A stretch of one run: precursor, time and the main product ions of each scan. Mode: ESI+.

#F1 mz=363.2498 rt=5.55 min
strong (>30%): 363.2499
medium (5-30%): 113.9657 300.0188 228.9639 190.9097 202.9903 319.0855 290.1245 270.2021 304.9728 247.9695 119.0871 327.9426 83.0261 304.9427 259.9062 270.9381 317.1952

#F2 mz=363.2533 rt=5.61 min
strong (>30%): 363.2511
medium (5-30%): 185.1026 243.9593 250.9352 348.3265 215.9683 298.9620 187.9910 275.1011 319.9905 256.8315 338.8702 338.9424 125.0209 201.9010 222.8943 335.9771 111.0796

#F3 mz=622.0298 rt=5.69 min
strong (>30%): 622.0281 619.4386
medium (5-30%): 620.4382 245.9480 351.9551 619.3532 495.8191 599.5155 478.0026 553.1537 580.0473 184.0786 240.8294 537.5837 374.9172 426.2940 134.9254 495.3816

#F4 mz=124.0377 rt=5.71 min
strong (>30%): 124.0392
medium (5-30%): 116.9735 91.0077 115.9638

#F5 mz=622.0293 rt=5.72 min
strong (>30%): 619.4399 622.0298
medium (5-30%): 620.4392 619.3674 393.9668 487.8131 413.9872 540.0319 566.1802 398.7646
weak (<5%): 254.8176 89.0585 167.0157 245.9364 470.3219 531.3705 596.0528 337.9804

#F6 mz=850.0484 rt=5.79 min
strong (>30%): 808.0087 850.0524
medium (5-30%): 675.8145 319.9338 808.9991 676.0114 86.0963 175.9884 809.0388 343.2167 391.9445 807.8713 830.9548 342.0363 808.9546 210.9163 245.0108 810.0062

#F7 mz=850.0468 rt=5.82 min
strong (>30%): 807.9997
medium (5-30%): 850.0402 808.9918 675.9752 563.9706 319.9307 317.9420 508.2231 543.9554 546.0601 523.9515 662.5594
weak (<5%): 319.2150 832.5098 589.8470 236.9961 787.2699 238.1620

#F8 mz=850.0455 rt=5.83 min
strong (>30%): 808.0002 850.0467
medium (5-30%): 675.9926 809.0007 807.9081 431.9456 655.9728 344.9021 381.8623 227.9269 155.9804 543.9718 780.7106 533.7098 230.9222 807.6746 125.9924 584.9860

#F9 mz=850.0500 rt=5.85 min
strong (>30%): 807.9988 850.0466
medium (5-30%): 809.0153 245.9351 294.9647 563.9714 824.0783 583.9769 675.9904 825.4780 246.9260 344.9284 675.9673 785.8228 234.9172 431.9581 808.1916 209.1133

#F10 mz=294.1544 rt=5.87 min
strong (>30%): 143.0464 263.1039
medium (5-30%): 144.0515 264.1043 188.0155 276.0009 161.0556 271.9157 287.8834 202.8880
weak (<5%): 274.9687 201.0853 225.0198 246.9326 294.1574 133.0662 254.9896 221.1522

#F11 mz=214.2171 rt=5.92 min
strong (>30%): 214.2158
medium (5-30%): 143.9935 212.1482 84.9585 191.9232 134.8863 167.0028 174.9893 193.0037 118.8940

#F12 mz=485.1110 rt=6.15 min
strong (>30%): 485.1129
medium (5-30%): 301.0883 76.0491 140.0043 225.0468 243.0583 382.9539 228.8911 313.2852 425.2207 423.9278 220.8610 313.1329 441.3146 418.0565 346.6834 339.8294 254.2441

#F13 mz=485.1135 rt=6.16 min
strong (>30%): 485.1138
medium (5-30%): 224.0614 299.0779 373.8946 441.3796 218.9330 422.8897 482.2934 402.9567 436.5349 246.9234 246.9497 450.0424 225.0301 291.0397 427.0070 452.0166 375.1341

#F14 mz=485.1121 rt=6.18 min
strong (>30%): 485.1158
medium (5-30%): 448.8694 342.9628 301.9275 240.2418 249.9263 230.9617 187.9712 286.8855 419.9448 374.9698 194.1068 419.0618 188.9587 378.0157 396.1332 127.1429 227.0486

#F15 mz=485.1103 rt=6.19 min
strong (>30%): 485.1098
medium (5-30%): 223.0622 423.9537 435.8956 245.9337 257.1251 398.9670 436.0664 96.0892 413.2384 358.0490 423.2434 451.8196 203.0326 306.0364 340.8325 450.4901 384.9329

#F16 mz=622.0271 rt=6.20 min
strong (>30%): 622.0284
medium (5-30%): 540.0131 433.9860 558.8369 458.2357 437.9769
weak (<5%): 551.7662 250.9118 573.9114 455.9860 591.4268 333.9676 398.0410 573.7632 212.9055 312.9028 479.5670 184.9404

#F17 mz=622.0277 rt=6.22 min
strong (>30%): 622.0283
medium (5-30%): 619.3695 441.9543 369.9883 620.3663 309.9570 540.0062
weak (<5%): 285.9437 331.9628 559.4675 270.9768 598.0114 325.8240 457.9978 567.8873 294.2146 530.0162 532.8602

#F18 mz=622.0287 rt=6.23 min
strong (>30%): 622.0251
medium (5-30%): 477.9836 619.3760 475.9833 247.9321 442.8714 499.1526
weak (<5%): 318.8846 294.2159 193.0983 204.9732 464.8284 246.9184 290.9062 349.9659 175.9759 132.0995 395.9264

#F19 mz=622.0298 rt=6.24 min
strong (>30%): 622.0277
medium (5-30%): 619.3571 558.0146 287.9433 540.0005 272.1177 297.0476 584.0765 469.1284 274.9425 489.0296 346.8489
weak (<5%): 420.5135 580.9983 565.4352 419.4138 590.8169 519.9399

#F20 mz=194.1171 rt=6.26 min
strong (>30%): 194.1145
medium (5-30%): 135.0439 176.0402 82.9464 83.0244 167.0748 151.8208 178.0832 135.0799 152.0831 170.0001 169.0468 134.0099 152.9387 183.0171
weak (<5%): 171.9921

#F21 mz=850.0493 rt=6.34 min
strong (>30%): 807.9977 850.0547
medium (5-30%): 809.0034 675.9888 543.9526 807.9247 655.9645 245.9367 247.9219 808.9492 790.4794
weak (<5%): 398.8698 401.4425 441.9892 523.9214 175.9887 204.0076 385.2779

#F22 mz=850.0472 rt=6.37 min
strong (>30%): 808.0009 850.0519
medium (5-30%): 808.9984 675.9741 810.0035 461.0155 480.8992 549.9171 452.9523 846.5729 553.9889 637.9593 270.0290 306.9488 332.9706 183.0323 808.8381 375.0967

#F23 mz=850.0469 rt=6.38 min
strong (>30%): 807.9983 809.0013
medium (5-30%): 850.0548 675.9942 543.9486 252.0046 616.0235 674.4495 89.0614 511.1115 522.4075 677.7901 243.9435 494.0242 233.9834 329.9660
weak (<5%): 563.9717 693.9764

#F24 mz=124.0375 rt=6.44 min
strong (>30%): 124.0400
medium (5-30%): 84.9578

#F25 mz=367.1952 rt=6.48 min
strong (>30%): 367.1924
medium (5-30%): 365.1388 315.2383 349.2448 296.8999 339.0736 259.1023 199.1691 339.2337 197.0482 221.1533 256.8631 288.9184
weak (<5%): 321.1802 119.0865 225.0934 171.0351 243.0870

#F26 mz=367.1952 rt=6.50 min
strong (>30%): 367.1952
medium (5-30%): 176.9037 233.1553 202.0896 344.0783 247.0372 365.4327 206.9772 185.0678 289.1100 337.2614 246.0993 260.8455 120.0195 234.8624 298.0127 365.1921 352.8105

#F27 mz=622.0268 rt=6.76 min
strong (>30%): 622.0272
medium (5-30%): 477.9901 331.9544 603.5049 248.9721 304.8571 393.9805 344.1474 520.8488 539.9790 620.3830 337.2213 410.9626 558.0123 581.3759 620.0372 96.0424 193.9821

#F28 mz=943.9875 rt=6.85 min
strong (>30%): 944.0006
medium (5-30%): 579.6575 907.5648 745.1408 330.0865 744.7364 166.9668 636.5528 888.0136 905.4171 688.8066 743.9544 941.4923 424.9983 552.8852 580.7764 751.0759 764.9948

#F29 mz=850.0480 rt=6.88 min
strong (>30%): 808.0004 850.0461
medium (5-30%): 809.0121 563.9639 808.0586 846.5826 543.9608 661.4362 431.9572 335.8766 675.9769 462.8339 327.0227 262.9809 213.9800 247.8733 372.9569 655.9843

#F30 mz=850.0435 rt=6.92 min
strong (>30%): 808.0048
medium (5-30%): 850.0538 809.0005 675.9764 807.8976 676.0250
weak (<5%): 431.9430 776.7635 267.9107 563.9553 451.9644 644.4229 471.9568 369.9410 164.9577 318.9049 328.9729 807.7460

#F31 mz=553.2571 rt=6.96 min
strong (>30%): 553.2620
medium (5-30%): 247.9340 540.9979 527.9910 294.0378 448.7650 505.2466 526.9957 364.8240 507.7489 119.0826 528.9250 539.9885 537.4659 430.8324 132.9791 482.9392 530.8768

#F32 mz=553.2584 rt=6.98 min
strong (>30%): 553.2528
medium (5-30%): 536.9998 527.9982 528.5008 538.0056 537.4852 115.9637
weak (<5%): 179.0894 78.9302 487.0013 444.7054 120.0880 541.8535 317.3535 363.9253 531.3547 257.9981 276.9644

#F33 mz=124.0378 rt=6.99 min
strong (>30%): 124.0388
medium (5-30%): 115.9651 78.0330

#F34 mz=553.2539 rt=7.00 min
strong (>30%): 553.2563
medium (5-30%): 536.9970 527.9858 539.9854 537.9969
weak (<5%): 461.8194 507.3569 514.4955 540.4951 398.7683 119.0857 335.8900 528.1105 465.7149 551.4462 521.4826 526.6128 392.7639

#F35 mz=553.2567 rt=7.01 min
strong (>30%): 553.2557
medium (5-30%): 527.9907 528.9926
weak (<5%): 390.9464 537.4973 362.7634 526.9939 421.2040 520.5355 80.9439 136.9702 430.9464 531.4926 385.0062 538.9955 454.9590 532.2080 278.7221

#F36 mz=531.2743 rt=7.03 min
strong (>30%): 119.0839 531.2688
medium (5-30%): 120.0894 263.1324 382.9994 480.4970 254.1594 330.8841 339.1610 404.8472 149.9477 205.0877 219.1761 300.8690 206.9764 220.1208 279.1174 355.9557

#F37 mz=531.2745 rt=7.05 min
strong (>30%): 119.0866 531.2751
medium (5-30%): 263.1229 322.8169 228.1744 120.0827 156.0937 220.9332 510.5009 138.9646 175.0198 517.5537 99.0791 135.0703 205.9731 216.0807 477.8711 217.1116

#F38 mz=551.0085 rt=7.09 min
strong (>30%): 119.0843 536.9907 531.2843 527.9832 538.5018 237.1604 263.1343 539.5048
medium (5-30%): 135.9678 84.0494 117.0481 117.9585 332.9073 314.9840 532.2951 261.1078 442.9629 526.5048

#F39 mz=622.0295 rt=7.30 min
strong (>30%): 622.0276
medium (5-30%): 239.0978 495.0106 391.9553 476.0068 538.7091 559.9308 434.8731 229.9252 514.9398 393.2020 278.1900 267.9417 194.9610 226.9318 230.9816 313.2773 619.3835

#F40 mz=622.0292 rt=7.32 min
strong (>30%): 622.0282
medium (5-30%): 540.0036 254.9247 578.7830 456.9971 282.1082 373.9176 547.0396 572.4742 308.9551 373.9643 125.9880 302.1797 478.9895 190.8669 535.6573 297.0536 123.0484

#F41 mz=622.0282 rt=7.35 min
strong (>30%): 622.0296
medium (5-30%): 619.3571 620.3597 558.0055 207.9553 383.2107 477.9896 203.9839 496.7917 522.6716 263.9545 612.6995 618.9984 187.9762 331.9428 513.7046 539.9958 140.0687

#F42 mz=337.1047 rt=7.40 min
strong (>30%): 337.1026 331.2174
medium (5-30%): 331.1604 303.2349 274.8097 313.2015 314.1414 332.2134 313.0333 299.8564 320.0757 183.2052 295.0863 228.8824 273.8278 294.2225 303.7339 236.9632

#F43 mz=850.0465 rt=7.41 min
strong (>30%): 808.0015 850.0497
medium (5-30%): 675.9791 808.9979 313.2060 651.9693 655.9709 823.0331 369.7888 376.7105 847.6236 563.9670
weak (<5%): 319.8485 543.8928 695.9822 175.9867 561.9564 173.9867

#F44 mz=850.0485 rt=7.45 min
strong (>30%): 808.0038 850.0408
medium (5-30%): 675.9730 808.9940 655.9810 552.0166 501.0019 319.9310 805.5267 360.9368 823.6625 698.8871
weak (<5%): 132.0552 353.1771 722.7020 710.6862 780.5068 807.9308

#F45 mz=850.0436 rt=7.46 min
strong (>30%): 807.9993 850.0421
medium (5-30%): 809.0037 807.9209 810.0217 538.5239 587.1009 551.4774 675.9877 808.9625 708.0317 392.9621 543.9650 115.9642 471.9492 805.5283 225.0211
weak (<5%): 655.9660

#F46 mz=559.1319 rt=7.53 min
strong (>30%): 559.1317
medium (5-30%): 225.0451 245.2279 373.1021 314.8348 444.0661 531.0085 162.9075 322.9518 326.9854 460.7482 331.0280 160.1117 277.2096 539.8348 372.1084 500.8044 545.6495

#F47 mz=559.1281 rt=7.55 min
strong (>30%): 559.1313
medium (5-30%): 373.1015 227.0382 357.0659 301.0695 225.0442
weak (<5%): 299.0777 237.8789 372.1154 223.0580 253.0452 300.0621 156.8912 226.0630 241.0049 285.0047 535.9989 386.9995

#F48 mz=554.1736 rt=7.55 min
strong (>30%): 371.0995 299.0623 223.0619 355.0725 537.0045 297.0886 372.1048 225.0397 226.0452 285.0117
medium (5-30%): 224.0650 356.0729 281.0537 373.0916 227.0175 527.9951 537.4915 538.9909

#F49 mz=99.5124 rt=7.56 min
strong (>30%): 97.0085
medium (5-30%): 87.9981 94.9452

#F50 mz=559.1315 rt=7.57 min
strong (>30%): 559.1320
medium (5-30%): 357.0692 373.0865 223.0644 225.0617 371.1079
weak (<5%): 167.0589 285.0090 226.0435 355.0745 554.6199 279.1812 299.0594 447.1257 87.0449 378.3067 217.9387 286.0112

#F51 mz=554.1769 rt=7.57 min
strong (>30%): 371.1017 223.0647 299.0644 355.0695
medium (5-30%): 372.0995 225.0420 285.0133 281.0507 373.1004 224.0624 356.0744 357.0679 286.0089 117.9648 226.0427 537.9972 135.9713 301.0693

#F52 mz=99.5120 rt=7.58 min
strong (>30%): 88.0056 97.0107 96.0058
medium (5-30%): 97.0823

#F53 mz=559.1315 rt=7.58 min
strong (>30%): 559.1296
medium (5-30%): 373.0986 371.0961 225.0453 374.0951
weak (<5%): 223.0656 301.0538 226.0469 287.0046 360.9515 300.0661 357.0749 148.8128 267.9903 286.0114 361.0152 343.2292 386.2470

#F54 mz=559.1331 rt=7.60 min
strong (>30%): 559.1313
medium (5-30%): 301.0664 356.0679 223.0571 225.0490
weak (<5%): 374.1024 371.0994 373.0868 357.0615 372.1064 224.0658 226.0474 270.2190 372.8968 537.6417 300.0614 458.7007 504.9782

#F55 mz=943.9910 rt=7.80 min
strong (>30%): 766.6299 439.9860 667.1274 173.0797 175.1294 519.1735 878.3679 206.0412 87.0518 536.5259 156.9927 261.1732 278.0086 328.9260 630.7014 230.9825 416.6995 592.2546

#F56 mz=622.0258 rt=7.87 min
strong (>30%): 622.0306
medium (5-30%): 619.3725 245.9362 289.9454 540.0162 268.9093 247.9376 537.6845 117.9633 185.9606 130.9764
weak (<5%): 204.1555 233.9877 283.0673 457.9738 325.0412 353.7803 507.6042

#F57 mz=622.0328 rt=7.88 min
strong (>30%): 622.0280
medium (5-30%): 620.3658 540.0092 377.1406 180.8818 619.3785 420.4190 510.1334 292.2661 175.1358 480.7878 620.4443 185.9002 188.8998 453.7070 563.7954 589.4713 155.0178

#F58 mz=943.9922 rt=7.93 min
strong (>30%): 943.9866
medium (5-30%): 267.0341 353.3322 553.2186 232.9550 382.9543 826.4399 186.0761 583.6747 87.0454 221.0192 250.9810 341.2910 431.9348 203.1167 326.7987 530.7184 576.6082

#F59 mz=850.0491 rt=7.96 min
strong (>30%): 808.0026 850.0449
medium (5-30%): 809.0029 807.9245 675.9744 245.9384 328.9724 411.9418 248.9159 308.3656 810.0027 661.7864 738.6435 359.9495 806.5367
weak (<5%): 243.9237 439.9424 807.8470

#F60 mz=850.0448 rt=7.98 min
strong (>30%): 807.9977 850.0430
medium (5-30%): 675.9777 809.0082 807.1721 411.9398 563.9733 428.7910 319.9343 693.9901 302.7879 401.0584 759.1395
weak (<5%): 816.4620 190.8952 347.9824 365.1009 803.1236

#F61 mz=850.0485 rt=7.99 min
strong (>30%): 808.0013 850.0437
medium (5-30%): 807.9373 809.0053 675.9808 299.9240 236.9142 245.9387 451.9508 241.9515 493.6617 157.0804 583.9681 725.2096 247.9271 339.9375 660.9185 229.9261

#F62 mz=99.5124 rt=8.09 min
strong (>30%): 97.0095
medium (5-30%): 98.0058 74.9370 88.0068

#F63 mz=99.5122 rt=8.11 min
strong (>30%): 88.0038 97.0081 89.9519 98.0075

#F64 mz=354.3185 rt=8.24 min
strong (>30%): 354.3206 331.2988
medium (5-30%): 332.3051 99.0646 351.8336 313.2899 77.0049 350.3352 291.1393 75.0243 103.0738 133.9775 128.0629 156.8941 177.1289 331.2153 331.9153 162.9032

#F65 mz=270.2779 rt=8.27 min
strong (>30%): 270.2789
medium (5-30%): 240.1617 231.1275 149.0161 251.0375 212.2064 214.1446 220.8836 135.0055 265.9189 254.2462 200.9995 201.9800
weak (<5%): 171.1102

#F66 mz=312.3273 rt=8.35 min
strong (>30%): 144.9858 310.3093 265.9257 132.9625 230.8756 288.3165 279.1688 290.0974 210.9212 275.8835
medium (5-30%): 223.0027 270.2823 272.8626 149.0979 110.0697 125.0952 288.2828

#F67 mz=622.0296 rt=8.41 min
strong (>30%): 622.0254
medium (5-30%): 619.3669 290.9259 245.9357 620.3619 373.9483 408.8354 449.0909 536.6512
weak (<5%): 522.8092 391.2589 520.8889 196.9655 574.3653 411.8219 557.6108 80.9491 288.9518

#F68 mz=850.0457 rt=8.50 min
strong (>30%): 808.0015 850.0403 808.9988
medium (5-30%): 695.9817 471.9634 302.8152 675.9681 809.1443 676.9846 401.9538 785.5024 299.9290 806.3762 461.7454
weak (<5%): 462.8404 570.6590 635.9811 387.2615

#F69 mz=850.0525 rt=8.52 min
strong (>30%): 807.9971 850.0594
medium (5-30%): 675.9969 808.9916 583.9696 807.8751 655.9857 676.9775
weak (<5%): 264.2808 258.0136 452.9355 243.9332 545.6564 175.9895 480.0412 492.9611 172.9125 233.8976

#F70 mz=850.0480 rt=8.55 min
strong (>30%): 807.9963 850.0385
medium (5-30%): 809.0168 675.9672 337.9454 245.9342 136.0375 140.0660 258.8708 807.9113 655.9800 695.9915 87.0787 523.9415 719.8042 767.5281 471.9601 774.5665

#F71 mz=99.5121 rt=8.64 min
strong (>30%): 97.0089
medium (5-30%): 88.0000 96.8616 98.0073 88.0238

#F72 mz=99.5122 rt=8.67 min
strong (>30%): 97.0087
medium (5-30%): 97.0281 87.0028 78.9962 98.0090 96.0063

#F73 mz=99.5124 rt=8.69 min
strong (>30%): 97.0110 88.0030 97.0287 92.9526
medium (5-30%): 87.9675 74.9376 87.9393 89.9489 77.9303

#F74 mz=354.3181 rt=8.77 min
strong (>30%): 331.3029 354.3171
medium (5-30%): 77.0030 349.3102 95.0166 332.3029 350.0346 337.2466 135.0510 111.0975 167.1741 218.8658 310.2989 332.8183 174.9929 80.9437 312.3300 306.9511

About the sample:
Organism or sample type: Mus musculus
Mass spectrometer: Bruker impact HD (Q-TOF)
Preparation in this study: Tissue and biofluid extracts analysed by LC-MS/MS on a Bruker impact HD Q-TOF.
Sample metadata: treatment: poly(I:C) (maternal immune stimulation); time: embryonic day 17.5
Project: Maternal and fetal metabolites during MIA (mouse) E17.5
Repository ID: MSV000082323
